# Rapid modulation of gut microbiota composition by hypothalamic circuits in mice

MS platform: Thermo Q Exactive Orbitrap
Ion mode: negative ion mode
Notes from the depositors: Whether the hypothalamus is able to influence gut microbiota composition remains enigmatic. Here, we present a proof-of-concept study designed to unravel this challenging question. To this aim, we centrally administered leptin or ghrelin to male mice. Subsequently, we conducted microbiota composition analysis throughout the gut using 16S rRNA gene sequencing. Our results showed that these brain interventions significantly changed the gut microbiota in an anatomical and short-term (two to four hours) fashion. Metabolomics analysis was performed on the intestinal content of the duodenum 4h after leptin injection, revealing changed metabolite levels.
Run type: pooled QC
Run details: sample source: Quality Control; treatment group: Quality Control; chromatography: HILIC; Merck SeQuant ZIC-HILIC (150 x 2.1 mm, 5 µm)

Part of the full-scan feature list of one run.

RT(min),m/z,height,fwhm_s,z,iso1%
2.87,429.1771,1.2e5,26,-,-
2.87,321.0943,1.0e5,20,-,-
2.87,191.9949,7.2e4,65,-,-
2.87,251.0792,5.3e4,23,-,-
2.87,136.8929,4.8e4,46,-,-
2.87,209.0672,3.7e4,46,-,-
2.87,194.1044,3.2e4,20,-,-
2.87,154.0158,3.2e4,26,-,-
2.92,278.1066,2.7e5,16,-,-
2.92,509.2752,1.5e5,16,-,-
2.92,401.1818,1.0e5,16,-,-
2.92,273.1089,1.0e5,20,-,-
2.92,201.0887,6.4e4,13,-,-
2.92,91.0201,3.0e4,33,-,-
2.98,159.0309,4.4e5,13,-,-
2.98,91.0273,1.5e5,78,-,-
2.98,133.9930,1.4e5,16,-,-
2.98,267.0749,1.4e5,16,-,-
2.98,197.9906,1.1e5,13,-,-
2.98,219.9924,3.1e4,13,-,-
2.98,90.9931,2.9e4,23,-,-
3.03,244.0196,6.8e5,13,-,-
3.03,91.0015,5.6e5,39,-,-
3.03,162.0571,4.4e5,13,-,-
3.03,303.0026,2.8e5,13,-,-
3.03,111.9764,2.7e5,13,-,-
3.03,79.9577,2.6e5,13,-,-
3.03,224.8040,1.9e5,16,-,-
3.03,193.0361,1.8e5,16,-,-
3.03,441.1762,1.1e5,10,-,-
3.03,317.0187,1.1e5,13,-,-
3.03,80.9655,1.0e5,20,-,-
3.03,485.2213,7.6e4,23,-,-
3.03,171.0787,6.5e4,59,-,-
3.03,479.1922,3.9e4,23,-,-
3.09,318.9321,3.3e5,13,-,-
3.09,226.8017,1.3e5,13,-,-
3.14,182.9818,3.5e5,78,-,-
3.25,512.3083,5.6e5,22,-,-
3.25,223.0650,2.6e5,26,-,-
3.25,261.0071,1.7e5,19,-,-
3.25,305.0812,1.6e5,13,-,-
3.25,373.1731,8.1e4,13,-,-
3.25,433.2082,7.9e4,19,-,-
3.25,163.0161,4.5e4,170,-,-
3.30,528.2626,6.0e5,10,-,-
3.30,320.1174,5.6e5,13,-,-
3.30,245.0125,5.3e5,13,-,-
3.30,527.2675,4.5e5,13,-,-
3.30,134.8959,4.3e5,16,-,-
3.30,216.9816,4.3e5,13,-,-
3.30,246.9922,4.1e5,13,-,-
3.30,128.0705,3.3e5,22,-,-
3.30,310.9319,3.2e5,10,-,-
3.30,124.5755,2.9e5,16,-,-
3.30,378.1594,2.9e5,13,-,-
3.30,193.0185,2.2e5,13,-,-
3.30,318.1019,2.1e5,10,-,-
3.30,556.3328,1.8e5,19,-,-
3.30,133.0518,1.8e5,19,-,-
3.30,72.9933,1.6e5,16,-,-
3.30,136.8928,1.6e5,13,-,-
3.30,302.1357,1.5e5,26,-,-
3.30,308.1174,1.5e5,16,-,-
3.30,334.1332,1.3e5,16,-,-
3.30,84.9436,1.3e5,13,-,-
3.30,69.0095,1.2e5,26,-,-
3.30,339.2003,1.1e5,19,-,-
3.30,294.1016,1.1e5,16,-,-
3.30,390.1597,1.0e5,13,-,-
3.30,181.0516,8.1e4,16,-,-
3.30,190.0189,6.7e4,29,-,-
3.30,375.2755,5.7e4,92,-,-
3.30,301.0159,5.5e4,16,-,-
3.30,158.9922,5.4e4,26,-,-
3.30,157.0519,5.4e4,26,-,-
3.30,165.0204,5.0e4,13,-,-
3.30,173.0473,4.6e4,75,-,-
3.30,780.3587,4.3e4,29,-,-
3.30,155.0474,4.1e4,49,-,-
3.30,192.0676,3.9e4,62,-,-
3.30,174.0419,3.8e4,36,-,-
3.30,90.9908,3.8e4,55,-,-
3.30,128.9304,3.4e4,39,-,-
3.30,94.0122,2.9e4,79,-,-
3.35,498.3046,7.1e5,33,-,-
3.35,154.9998,6.3e5,13,-,-
3.35,247.0030,5.5e5,13,-,-
3.35,531.2990,5.3e5,13,1,33
3.35,498.3194,5.2e5,16,-,-
3.35,510.2888,4.7e5,13,-,-
3.35,220.9628,4.6e5,13,-,-
3.35,196.0080,4.1e5,10,-,-
3.35,296.9814,3.7e5,16,-,-
3.35,218.0132,3.0e5,10,-,-
3.35,231.9319,2.9e5,23,-,-
3.35,183.0068,2.8e5,29,-,-
3.35,695.4676,2.8e5,19,1,36
3.35,84.0096,2.6e5,13,-,-
3.35,174.0240,2.5e5,16,-,-
3.35,218.9973,2.4e5,13,-,-
3.35,167.0393,2.3e5,13,-,-
3.35,63.9925,2.1e5,13,-,-
3.35,723.4990,2.1e5,23,1,45
3.35,265.1477,2.1e5,13,-,-
3.35,339.0546,2.0e5,13,-,-
3.35,445.2084,2.0e5,16,-,-
3.35,120.9978,1.9e5,13,-,-
3.35,88.9886,1.8e5,13,-,-
3.35,311.1686,1.8e5,13,-,-
3.35,484.2739,1.7e5,10,-,-
3.35,547.2941,1.6e5,10,-,-
3.35,690.3194,1.5e5,13,-,-
3.35,116.9084,1.5e5,16,-,-
3.35,107.9950,1.5e5,16,-,-
3.35,393.1953,1.4e5,10,-,-
3.35,325.1844,1.4e5,13,-,-
3.35,122.9771,1.4e5,13,-,-
3.35,225.0446,1.4e5,13,-,-
3.35,160.0626,1.3e5,16,-,-
3.35,166.0156,1.2e5,39,-,-
3.35,139.0049,1.2e5,23,-,-
3.35,179.0393,1.1e5,22,-,-
3.35,349.0025,1.1e5,13,-,-
3.35,100.0049,1.1e5,36,-,-
3.35,62.9853,1.1e5,16,-,-
3.35,199.0384,1.0e5,16,-,-
3.35,429.2131,1.0e5,16,-,-
3.35,406.1545,8.6e4,16,-,-
3.35,125.0005,8.2e4,26,-,-
3.35,156.0063,8.1e4,33,-,-
3.35,404.1758,7.1e4,13,-,-
3.35,379.2127,6.7e4,19,-,-
3.35,140.9875,5.9e4,16,-,-
3.35,168.0676,5.7e4,19,-,-
3.35,158.0106,5.7e4,26,-,-
3.35,116.9299,5.6e4,19,-,-
3.35,160.8981,5.5e4,23,-,-
3.35,225.0883,5.3e4,22,-,-
3.35,395.2080,5.0e4,13,-,-
3.35,134.0506,4.6e4,19,-,-
3.35,203.0567,4.0e4,23,-,-
3.41,241.0124,6.2e5,16,-,-
3.41,164.9873,5.3e5,19,-,-
3.41,169.0516,4.4e5,43,-,-
3.41,235.0493,3.7e5,13,-,-
3.41,238.0215,2.7e5,13,-,-
3.41,159.0310,2.5e5,16,-,-
3.41,262.0678,2.4e5,13,-,-
3.41,318.1130,2.3e5,10,-,-
3.41,243.0092,2.1e5,19,-,-
3.41,259.0223,1.7e5,16,-,-
3.41,237.0460,1.6e5,13,-,-
3.41,90.9807,1.6e5,49,-,-
3.41,171.0438,1.2e5,16,-,-
3.41,553.3374,1.1e5,13,-,-
3.41,126.0209,9.3e4,39,-,-
3.41,208.9863,9.1e4,29,-,-
3.41,321.1557,8.4e4,10,-,-
3.41,497.2031,7.4e4,13,-,-
3.41,183.0340,7.3e4,13,-,-
3.41,137.0005,6.8e4,26,-,-
3.41,138.9719,6.2e4,16,-,-
3.41,191.0204,5.3e4,26,-,-
3.41,719.4677,5.2e4,19,-,-
3.41,399.1665,4.8e4,23,-,-
3.41,164.0125,4.6e4,26,-,-
3.41,151.0160,3.5e4,45,-,-
3.41,162.0319,3.1e4,69,-,-
3.46,467.1920,4.6e5,13,1,29
3.46,687.3557,4.4e5,16,-,-
3.46,144.0677,3.7e5,16,-,-
3.46,697.4832,1.0e5,33,1,47
3.51,251.0521,3.3e5,16,-,-
3.51,239.0774,2.5e5,10,-,-
3.51,71.0139,1.9e5,30,-,-
3.51,170.0470,1.6e5,13,-,-
3.51,263.0382,8.7e4,13,-,-
3.51,182.0235,8.6e4,13,-,-
3.51,189.0542,7.1e4,13,-,-
3.51,276.9886,5.3e4,16,-,-
3.51,203.9978,4.5e4,16,-,-
3.51,104.0363,2.9e4,30,-,-
3.51,125.0257,2.1e4,27,-,-
3.57,131.0361,2.6e5,33,-,-
3.57,247.0631,1.3e5,27,-,-
3.57,113.0257,9.3e4,49,-,-
3.57,161.0273,5.1e4,16,-,-
3.57,125.0369,4.7e4,186,-,-
3.57,157.8731,4.3e4,69,-,-
3.57,134.0372,3.3e4,62,-,-
3.62,268.0306,2.1e5,33,-,-
3.62,414.0650,1.9e5,13,-,-
3.62,850.3691,1.2e5,20,1,42
3.62,236.0052,1.1e5,33,-,-
3.62,286.0414,9.3e4,33,-,-
3.62,124.9853,6.3e4,26,-,-
3.62,762.4967,4.7e4,17,-,-
3.62,492.2262,4.6e4,13,-,-
3.62,91.0169,4.0e4,30,-,-
